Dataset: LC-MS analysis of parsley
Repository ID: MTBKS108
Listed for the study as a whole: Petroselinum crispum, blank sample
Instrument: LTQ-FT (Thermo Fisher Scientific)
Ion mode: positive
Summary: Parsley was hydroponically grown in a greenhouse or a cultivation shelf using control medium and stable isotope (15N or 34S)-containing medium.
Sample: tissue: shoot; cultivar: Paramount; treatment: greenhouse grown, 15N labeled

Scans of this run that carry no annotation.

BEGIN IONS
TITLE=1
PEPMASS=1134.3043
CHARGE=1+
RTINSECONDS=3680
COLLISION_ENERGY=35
1038.1299 810
972.7410 311
971.0381 277
887.4979 999
824.7229 402
811.5268 669
807.1631 379
624.7066 215
599.5162 481
505.5957 236
END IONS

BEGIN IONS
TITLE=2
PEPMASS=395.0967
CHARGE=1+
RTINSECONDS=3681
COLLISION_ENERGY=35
377.2192 181
376.3930 87
291.1938 131
273.1281 29
231.1119 135
213.1109 22
165.0568 43
146.9739 999
119.0485 37
END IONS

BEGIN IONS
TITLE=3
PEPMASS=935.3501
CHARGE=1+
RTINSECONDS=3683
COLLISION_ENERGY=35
917.3096 269
899.0970 22
849.2446 20
687.1544 61
669.2176 104
651.4177 24
519.0510 999
433.1376 41
313.3364 32
271.1789 436
END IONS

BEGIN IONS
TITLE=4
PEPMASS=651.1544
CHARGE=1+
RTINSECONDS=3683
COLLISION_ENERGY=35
634.2853 29
608.2333 28
566.0607 53
520.0321 995
519.0645 286
501.4504 22
476.1348 33
434.0739 67
433.0941 35
404.1956 21
272.1708 999
271.0863 953
END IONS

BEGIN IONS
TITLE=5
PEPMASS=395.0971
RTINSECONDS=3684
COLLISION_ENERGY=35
377.0436 284
291.0956 103
273.1792 35
255.1868 28
231.0286 154
213.0011 20
164.9409 46
147.0022 999
126.9375 23
119.0087 52
END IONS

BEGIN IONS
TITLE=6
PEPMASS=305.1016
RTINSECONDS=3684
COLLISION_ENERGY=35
202.9568 999
END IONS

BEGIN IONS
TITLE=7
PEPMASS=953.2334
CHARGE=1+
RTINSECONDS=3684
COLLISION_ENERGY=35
936.0718 664
935.2707 465
910.4980 697
909.4796 999
901.6156 349
850.4482 329
765.7867 275
754.2675 244
742.2205 286
731.8650 287
700.0251 248
687.5926 392
644.3542 224
608.1187 313
553.0788 477
524.5481 311
519.3171 573
425.3402 287
409.2795 628
401.1291 265
395.2807 747
311.0373 244
END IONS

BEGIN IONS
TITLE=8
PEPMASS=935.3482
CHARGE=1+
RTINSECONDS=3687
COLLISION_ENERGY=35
917.2797 182
899.0751 45
687.4675 90
669.5911 26
668.9742 49
561.1578 22
519.0895 999
433.1956 75
313.1862 40
271.0991 487
END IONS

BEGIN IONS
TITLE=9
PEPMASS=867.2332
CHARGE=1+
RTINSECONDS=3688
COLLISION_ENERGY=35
848.3593 616
823.4507 427
803.4186 394
793.6283 620
781.6791 999
769.7381 558
763.4710 184
751.6900 401
735.5847 379
707.1837 315
703.0263 228
691.3228 821
662.3758 578
659.0333 250
647.3665 471
519.2897 314
448.4190 300
430.3889 336
416.3594 250
366.2396 206
END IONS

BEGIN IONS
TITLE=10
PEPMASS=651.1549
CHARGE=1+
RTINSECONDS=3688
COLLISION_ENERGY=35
634.1619 33
633.3224 21
566.1610 110
565.1467 24
520.0819 961
519.0664 237
502.1711 24
475.8826 66
434.1970 59
433.2159 25
404.0744 36
272.1233 843
271.0218 999
END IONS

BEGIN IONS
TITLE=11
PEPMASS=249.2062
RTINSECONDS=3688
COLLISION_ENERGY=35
230.9815 328
221.1362 42
212.9239 22
207.1205 21
205.0113 20
203.1365 65
193.1283 33
191.0135 28
189.0766 31
174.8103 85
172.9867 999
159.1311 23
116.9161 146
114.9472 301
101.0697 44
END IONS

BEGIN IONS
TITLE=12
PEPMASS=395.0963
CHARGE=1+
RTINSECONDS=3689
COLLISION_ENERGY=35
377.2052 274
359.0355 22
291.0719 116
273.2313 21
231.0400 163
165.0391 45
147.0123 999
126.9036 28
119.0143 64
END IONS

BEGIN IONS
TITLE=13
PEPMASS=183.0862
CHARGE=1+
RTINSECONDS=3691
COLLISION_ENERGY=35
164.9683 999
147.0639 606
141.8977 86
129.0126 109
111.0589 34
98.9340 30
END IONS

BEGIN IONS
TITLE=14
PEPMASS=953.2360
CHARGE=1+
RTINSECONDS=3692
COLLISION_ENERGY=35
935.4047 768
909.4581 548
899.1417 198
893.4282 819
867.0407 303
863.6682 305
815.2971 220
800.4276 164
790.7319 380
789.0900 423
777.2315 253
763.1972 230
667.4932 251
665.0270 315
607.2559 328
594.8317 381
558.7969 171
457.3839 259
395.1483 999
377.1949 257
355.2670 392
313.2669 289
END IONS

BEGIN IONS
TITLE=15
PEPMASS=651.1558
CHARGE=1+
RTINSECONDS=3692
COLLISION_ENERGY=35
634.3203 42
633.5063 45
566.1107 100
520.1691 764
519.1865 272
476.2943 21
434.0662 71
432.9555 32
404.3171 25
272.0974 811
271.1559 999
END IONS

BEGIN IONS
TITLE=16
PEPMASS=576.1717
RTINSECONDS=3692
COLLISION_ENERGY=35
559.2244 30
558.4216 195
557.5762 115
547.5637 36
545.4288 47
540.4237 43
530.0558 30
495.1577 38
477.6785 36
467.3594 31
463.4194 31
452.3482 40
443.1641 57
410.4425 34
398.4576 52
395.0556 999
383.1766 29
376.0320 29
375.0668 53
264.8656 29
263.3055 41
231.0374 42
END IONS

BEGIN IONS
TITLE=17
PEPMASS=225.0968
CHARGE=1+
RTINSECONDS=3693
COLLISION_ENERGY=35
210.9379 33
208.9915 309
208.0370 64
207.0197 999
197.1814 188
195.1873 35
194.1911 40
188.9008 131
183.8973 213
182.9970 47
181.1028 92
179.0029 101
168.9727 39
166.9583 46
165.0078 163
163.1413 53
161.1320 31
146.9623 85
137.0788 32
126.9780 27
109.0014 29
104.9351 38
END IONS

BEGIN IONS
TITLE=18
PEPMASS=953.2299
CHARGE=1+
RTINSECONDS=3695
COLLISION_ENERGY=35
934.8366 208
917.2211 100
909.2820 999
896.2552 129
890.8327 456
790.4036 644
789.3024 404
705.1984 226
697.5670 247
687.6345 235
686.9305 186
607.3069 100
586.5704 210
485.1738 120
462.9918 215
459.4647 167
433.0938 256
417.8015 267
395.0789 331
377.0645 624
359.2592 180
271.2860 110
END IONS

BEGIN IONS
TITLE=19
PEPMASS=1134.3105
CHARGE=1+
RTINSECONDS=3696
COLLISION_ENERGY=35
1115.4280 999
1106.5471 233
1090.1090 258
1030.3043 530
970.2550 260
898.9323 379
812.5779 908
768.7108 475
633.2761 679
599.3898 343
459.2801 306
409.1269 579
END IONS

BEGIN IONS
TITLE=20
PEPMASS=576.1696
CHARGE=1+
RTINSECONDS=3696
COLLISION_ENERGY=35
562.2134 67
558.4214 346
557.4263 155
547.3420 60
538.2078 32
524.8365 47
517.1355 33
484.0217 51
449.2471 40
441.3465 59
433.2066 42
413.2944 34
405.3579 42
395.1168 999
393.2711 49
385.4124 41
358.7541 35
329.3211 35
317.2292 40
315.0625 54
289.2475 34
254.9812 66
END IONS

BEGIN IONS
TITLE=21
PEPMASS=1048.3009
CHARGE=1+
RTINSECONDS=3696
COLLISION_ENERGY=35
1004.2582 346
1003.1620 474
986.3531 349
885.3579 999
867.3398 323
842.4586 309
829.4042 201
809.9626 184
777.3560 288
736.9377 201
543.2184 240
471.0187 271
395.1322 516
END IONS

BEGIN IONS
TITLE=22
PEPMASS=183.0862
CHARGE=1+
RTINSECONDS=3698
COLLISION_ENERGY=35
164.9730 999
147.0383 617
141.8424 83
129.0186 113
111.0620 30
98.9605 26
END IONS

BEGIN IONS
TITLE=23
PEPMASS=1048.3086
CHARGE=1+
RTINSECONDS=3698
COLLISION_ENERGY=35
1030.2743 372
1029.3395 123
974.7614 189
962.5887 297
961.3547 101
885.4795 999
868.1628 362
760.4446 261
728.3604 240
704.4961 165
638.3867 303
574.6008 273
518.9765 143
461.5067 112
416.0799 190
413.3266 337
395.3030 177
END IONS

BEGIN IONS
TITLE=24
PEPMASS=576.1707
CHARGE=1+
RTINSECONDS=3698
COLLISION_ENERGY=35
558.8764 56
558.1483 215
557.2842 156
547.9059 66
543.5668 31
535.1896 26
529.3469 45
465.4053 47
460.2028 37
426.8895 44
422.4792 26
421.4508 27
395.0003 999
377.1312 45
359.3311 24
331.1451 51
309.0327 45
307.2385 43
254.9718 51
221.1501 26
204.9761 26
203.2449 32
END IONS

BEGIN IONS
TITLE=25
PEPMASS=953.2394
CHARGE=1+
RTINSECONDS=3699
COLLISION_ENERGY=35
935.6816 170
934.7093 867
916.0994 315
894.4076 214
893.3859 999
891.9033 286
849.2210 274
820.9673 405
820.1348 242
813.1879 198
789.0219 140
777.6292 290
766.1113 348
745.2324 356
711.2048 260
705.2687 275
643.2722 246
634.6928 228
613.2387 220
537.2902 184
395.1495 682
273.0449 236
END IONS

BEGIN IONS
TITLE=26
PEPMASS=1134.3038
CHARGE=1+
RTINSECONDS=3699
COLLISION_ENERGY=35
1115.9446 824
1061.4980 897
1055.7064 483
972.3038 999
885.0026 500
709.9874 465
END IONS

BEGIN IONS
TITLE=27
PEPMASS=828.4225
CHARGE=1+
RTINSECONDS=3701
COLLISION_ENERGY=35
811.2955 252
806.3333 368
797.2454 163
795.8983 288
793.1417 999
785.7778 261
783.2730 210
773.8604 163
752.9168 160
667.5773 310
647.2432 236
631.2522 581
616.3591 533
615.4933 844
469.5228 253
468.8667 223
454.2822 368
451.4343 191
433.1944 504
339.4215 280
325.2292 476
321.6717 191
END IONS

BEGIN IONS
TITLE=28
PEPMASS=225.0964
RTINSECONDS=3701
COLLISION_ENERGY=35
211.0088 47
209.0894 283
208.1981 78
207.0788 999
197.0808 118
195.0855 45
193.1209 32
189.1009 119
184.0237 288
183.0137 101
181.0876 74
179.0353 158
168.9811 33
167.0464 35
165.1101 154
162.9982 62
160.9768 34
151.0701 67
147.0854 92
109.0339 22
104.9185 54
END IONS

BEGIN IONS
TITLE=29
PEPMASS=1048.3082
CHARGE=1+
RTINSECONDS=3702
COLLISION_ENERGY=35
1030.4672 114
1015.3508 162
1011.4856 221
1004.3491 700
1002.6233 726
987.9570 150
971.3933 186
917.5096 315
886.3477 325
885.3484 999
868.9529 459
737.1957 126
669.0234 127
508.2199 111
395.0573 103
END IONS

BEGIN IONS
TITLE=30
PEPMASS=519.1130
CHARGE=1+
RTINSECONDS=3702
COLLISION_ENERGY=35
501.0251 32
475.1364 35
433.0130 223
271.0775 999
END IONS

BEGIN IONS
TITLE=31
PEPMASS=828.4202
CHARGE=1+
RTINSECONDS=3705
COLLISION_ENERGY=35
810.5018 370
796.5186 336
793.4841 501
784.5448 182
767.2845 245
738.3782 170
631.3991 945
617.3853 197
616.3200 814
615.3936 999
603.0616 424
540.6482 196
486.7656 255
469.2137 910
455.0346 198
447.4037 289
425.3929 356
384.2200 171
324.9189 629
314.9973 358
286.1679 270
270.9785 402
END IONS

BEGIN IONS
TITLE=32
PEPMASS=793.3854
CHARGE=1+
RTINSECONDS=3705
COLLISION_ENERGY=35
775.2320 499
757.0292 134
737.3141 145
726.5150 125
712.5433 160
631.0852 469
599.1519 195
469.3364 425
451.0813 893
433.4210 694
415.3395 999
391.3297 287
379.0463 152
376.8536 132
361.3340 168
359.4332 157
349.3547 341
341.3261 179
323.1912 346
307.2531 667
257.1180 146
251.1095 193
END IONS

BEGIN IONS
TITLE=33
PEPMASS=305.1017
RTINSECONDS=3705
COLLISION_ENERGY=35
203.0154 999
END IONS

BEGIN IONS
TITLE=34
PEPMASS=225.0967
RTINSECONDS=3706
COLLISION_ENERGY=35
209.0940 210
208.0298 97
206.9932 999
197.1241 195
188.9790 103
183.9783 221
183.0186 139
180.9366 37
179.1224 168
169.0101 27
166.0064 26
164.9100 181
163.0396 26
151.0157 33
148.9897 26
147.0444 65
141.0353 39
137.0048 30
127.0493 37
124.9591 28
109.0098 32
104.9286 35
END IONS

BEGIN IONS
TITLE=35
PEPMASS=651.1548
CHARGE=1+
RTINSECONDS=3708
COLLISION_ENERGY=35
565.0440 45
519.1213 561
474.9951 29
433.0963 51
271.0637 999
END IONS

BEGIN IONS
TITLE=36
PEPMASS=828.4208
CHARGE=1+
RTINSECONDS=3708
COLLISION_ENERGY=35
810.3352 480
792.9996 958
752.9926 195
746.1555 255
744.1584 327
694.4702 231
684.3888 224
680.4409 124
666.0765 236
656.8608 279
649.8149 147
637.4935 193
616.3786 419
615.7285 485
602.3256 285
566.4016 160
526.0149 144
485.3533 231
469.2950 999
405.4758 145
396.0242 138
325.0273 297
END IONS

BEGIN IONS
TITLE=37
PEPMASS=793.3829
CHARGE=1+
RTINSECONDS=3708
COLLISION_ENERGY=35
775.3515 265
631.1622 398
613.2271 151
612.4312 207
577.4922 144
469.2490 683
451.2540 840
433.3018 999
415.2137 622
403.3939 121
367.2410 125
361.1103 118
359.3356 131
349.3459 344
341.1668 273
335.3882 203
323.1161 270
311.0999 172
307.2858 542
271.3187 125
257.1433 143
255.3057 145
END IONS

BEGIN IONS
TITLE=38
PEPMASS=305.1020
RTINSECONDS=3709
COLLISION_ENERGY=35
203.0198 999
END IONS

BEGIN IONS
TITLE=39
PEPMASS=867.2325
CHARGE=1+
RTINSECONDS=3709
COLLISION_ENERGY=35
849.3842 999
839.2291 204
831.2956 298
822.7110 61
805.1205 74
787.4069 221
781.2769 285
779.7858 99
779.1373 95
751.7620 109
734.4488 68
705.3671 369
703.6739 102
692.0831 267
688.4551 86
655.5053 113
495.4235 154
487.3657 132
473.3723 215
428.4284 120
295.3205 165
271.0054 68
END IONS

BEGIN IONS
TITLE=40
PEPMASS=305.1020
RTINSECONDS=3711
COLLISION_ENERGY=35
202.9833 999
END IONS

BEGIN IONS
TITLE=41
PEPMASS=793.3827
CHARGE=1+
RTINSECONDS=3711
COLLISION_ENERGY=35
775.1503 120
757.2160 104
749.3900 144
631.0989 747
613.4481 196
539.2941 115
469.1473 657
451.3126 999
433.3267 508
415.4394 602
397.3560 112
391.3102 159
349.2596 310
347.2681 368
341.2871 218
331.2967 129
307.3518 362
295.2044 130
281.1897 123
274.9955 168
237.1710 117
233.1720 128
END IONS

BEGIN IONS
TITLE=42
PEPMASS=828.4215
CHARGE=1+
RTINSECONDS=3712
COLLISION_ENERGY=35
811.5356 636
810.9337 420
799.1811 248
775.0602 383
767.1500 222
757.4602 130
696.9020 482
682.3922 175
667.3329 248
655.3353 347
648.4468 237
639.4774 114
601.0146 168
555.9411 131
551.0458 115
529.1693 253
519.3069 168
469.9221 262
449.3448 644
301.2112 999
273.3385 117
271.0377 420
END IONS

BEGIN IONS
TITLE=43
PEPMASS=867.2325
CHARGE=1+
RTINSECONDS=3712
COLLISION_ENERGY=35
849.3037 999
823.0372 355
805.1271 174
804.1456 145
803.0977 334
773.4537 164
733.3253 174
717.2189 367
705.1490 367
685.0403 147
619.0745 285
591.3206 147
581.4245 365
578.2680 194
571.0257 194
566.3989 295
530.9574 206
525.0146 135
472.9725 184
309.1397 136
272.3304 155
254.8613 214
END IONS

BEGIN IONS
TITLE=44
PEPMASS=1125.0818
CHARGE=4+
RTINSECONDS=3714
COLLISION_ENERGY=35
1592.1912 74
1536.4816 208
1535.7742 414
1534.9982 999
1534.0621 85
1429.0978 52
1427.7642 33
1426.6008 115
1379.8693 65
1379.0292 141
1200.3864 31
1061.4829 46
1024.9257 34
1023.9502 200
1023.2876 105
870.3375 75
714.4124 160
713.6033 154
705.1511 92
656.9049 191
600.7216 46
534.2589 31
END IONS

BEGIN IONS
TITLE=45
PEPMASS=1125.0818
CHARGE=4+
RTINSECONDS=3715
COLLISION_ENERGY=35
1592.7678 35
1537.1461 36
1536.0133 999
1535.0249 953
1534.1100 47
1503.0720 37
1428.8484 35
1427.7814 38
1426.7577 44
1379.9020 87
1379.1808 69
1062.3328 63
1024.5079 132
1023.7344 147
919.5586 33
869.7656 133
714.4545 264
713.6488 196
705.1703 123
657.7772 52
656.9935 217
600.0743 75
END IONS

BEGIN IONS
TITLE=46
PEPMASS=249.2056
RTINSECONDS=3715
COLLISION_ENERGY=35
231.0825 523
221.1673 36
213.1102 22
207.1467 40
202.9205 46
191.1276 31
189.0048 25
174.8503 75
173.1118 999
133.0013 29
116.9297 117
100.9811 71
END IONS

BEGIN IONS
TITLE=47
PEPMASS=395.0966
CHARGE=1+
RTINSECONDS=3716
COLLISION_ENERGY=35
377.2033 244
335.2791 29
291.1254 103
231.0954 80
212.9081 20
165.0371 52
147.0578 999
118.9725 35
END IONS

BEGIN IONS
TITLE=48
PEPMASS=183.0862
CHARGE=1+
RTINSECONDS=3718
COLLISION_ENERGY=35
164.9495 999
146.9899 586
141.9752 82
128.9377 111
110.9175 30
99.0361 27
69.0003 36
END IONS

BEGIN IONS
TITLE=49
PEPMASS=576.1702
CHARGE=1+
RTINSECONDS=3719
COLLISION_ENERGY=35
559.2101 98
558.4572 334
557.4492 389
545.4786 46
541.2098 54
539.9970 91
529.6396 77
526.1216 51
517.3162 144
486.0795 73
446.2357 46
401.3945 50
398.4599 49
395.0190 999
389.1021 52
376.9325 47
291.2143 67
277.7774 49
271.1747 66
255.1779 79
228.0716 45
183.1539 49
END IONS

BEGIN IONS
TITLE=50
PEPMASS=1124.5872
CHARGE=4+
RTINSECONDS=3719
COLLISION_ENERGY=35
1593.1510 23
1592.2633 27
1536.6320 43
1535.4209 999
1534.2355 48
1429.8741 25
1427.7394 63
1379.7091 59
1378.6472 63
1061.9766 25
1024.4421 41
1023.7516 166
869.9943 50
714.4954 154
713.6633 161
705.2921 64
657.3575 87
656.5388 44
648.2430 37
599.7345 21
END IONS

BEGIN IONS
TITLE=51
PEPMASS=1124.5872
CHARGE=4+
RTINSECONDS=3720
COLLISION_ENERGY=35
1592.1005 50
1536.3671 88
1535.4659 999
1534.5430 385
1533.8264 77
1502.7535 55
1429.7151 57
1427.7976 51
1426.9938 64
1426.0594 67
1379.4586 151
1378.7118 38
1024.0852 214
1023.3157 100
870.4418 43
869.6155 66
714.3696 188
713.6805 313
657.6427 44
656.8120 186
656.0044 41
648.0458 38
END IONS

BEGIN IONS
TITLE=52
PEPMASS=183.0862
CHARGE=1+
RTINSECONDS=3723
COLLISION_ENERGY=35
165.0089 999
146.9585 618
142.0007 74
129.0238 108
111.0352 35
98.9965 29
68.9827 34
END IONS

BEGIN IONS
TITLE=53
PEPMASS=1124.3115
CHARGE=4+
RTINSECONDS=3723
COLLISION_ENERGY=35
1593.1381 47
1592.1025 61
1536.4988 249
1535.7766 647
1535.1654 999
1534.2229 177
1503.6044 61
1427.7607 87
1426.8262 74
1426.0736 60
1379.6362 160
1378.7350 88
1061.7954 64
1024.1100 260
1023.4941 78
714.0825 527
713.1161 72
705.6057 68
657.4330 150
656.6777 128
648.3066 58
600.1212 50
END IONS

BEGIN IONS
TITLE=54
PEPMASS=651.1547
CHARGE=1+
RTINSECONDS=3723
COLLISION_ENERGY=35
634.5087 21
633.7991 35
566.1385 94
565.1489 21
520.2204 860
519.2719 265
502.1825 33
476.2250 34
434.2252 58
433.1458 22
404.3122 21
272.0568 817
271.0666 999
END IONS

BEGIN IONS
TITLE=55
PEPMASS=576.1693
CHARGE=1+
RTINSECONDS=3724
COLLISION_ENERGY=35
558.2020 135
557.3506 223
552.8465 139
548.3613 43
541.2347 42
533.2012 41
519.9196 71
517.2708 94
451.3743 53
449.1390 57
440.8052 54
411.2186 51
395.2631 999
394.6530 288
375.0555 74
359.2238 43
338.9199 81
320.9324 62
320.2408 96
255.1815 84
249.2227 69
203.1711 234
END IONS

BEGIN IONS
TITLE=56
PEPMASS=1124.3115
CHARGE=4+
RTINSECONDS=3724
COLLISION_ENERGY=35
1593.6688 44
1592.6859 111
1536.6144 477
1535.8365 999
1535.0646 864
1427.6266 109
1426.7484 79
1380.5602 53
1379.5350 324
1062.0687 49
1024.8119 70
1024.1241 291
1023.5029 48
870.6017 127
746.3317 59
715.0404 96
714.3463 303
713.5804 193
705.2412 132
657.3057 224
656.5453 96
600.0730 73
END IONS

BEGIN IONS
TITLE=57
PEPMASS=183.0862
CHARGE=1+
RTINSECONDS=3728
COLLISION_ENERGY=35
164.9529 999
146.9249 617
142.0004 95
128.9996 114
123.0542 26
110.9762 39
99.0090 30
68.9766 36
END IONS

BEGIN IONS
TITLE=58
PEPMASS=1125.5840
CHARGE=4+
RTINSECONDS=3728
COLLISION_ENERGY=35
1593.4618 51
1592.2397 48
1537.5142 53
1536.4559 367
1535.5890 999
1534.5360 77
1428.8286 36
1427.8655 67
1380.4097 62
1379.4194 133
1313.7140 31
1062.3011 56
1024.2826 175
1023.4045 42
870.2202 49
714.3215 300
713.5142 94
705.0905 45
657.3604 167
656.6310 83
648.1864 62
600.1211 47
END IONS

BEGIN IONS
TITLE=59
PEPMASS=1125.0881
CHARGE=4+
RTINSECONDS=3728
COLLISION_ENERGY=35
1593.8157 27
1591.9420 46
1535.9540 365
1535.0721 999
1534.2092 168
1427.6486 104
1426.5269 62
1379.2111 128
1378.6080 46
1312.6764 32
1061.9377 58
1024.5186 32
1023.6356 229
869.9371 51
714.5457 155
713.5500 252
705.1007 76
657.5566 115
656.9386 88
656.1479 47
600.3077 40
599.6366 48
END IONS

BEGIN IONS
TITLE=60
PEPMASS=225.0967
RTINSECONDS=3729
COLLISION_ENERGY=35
209.0488 369
208.2467 138
207.0505 999
197.0656 197
195.2087 21
188.9786 124
184.0148 233
182.9511 153
179.0956 223
177.0162 48
168.9754 24
165.0474 153
163.9953 26
160.9650 50
151.0046 22
148.9951 40
147.1188 86
141.0063 33
138.8165 32
104.8747 88
100.0534 22
95.0666 25
END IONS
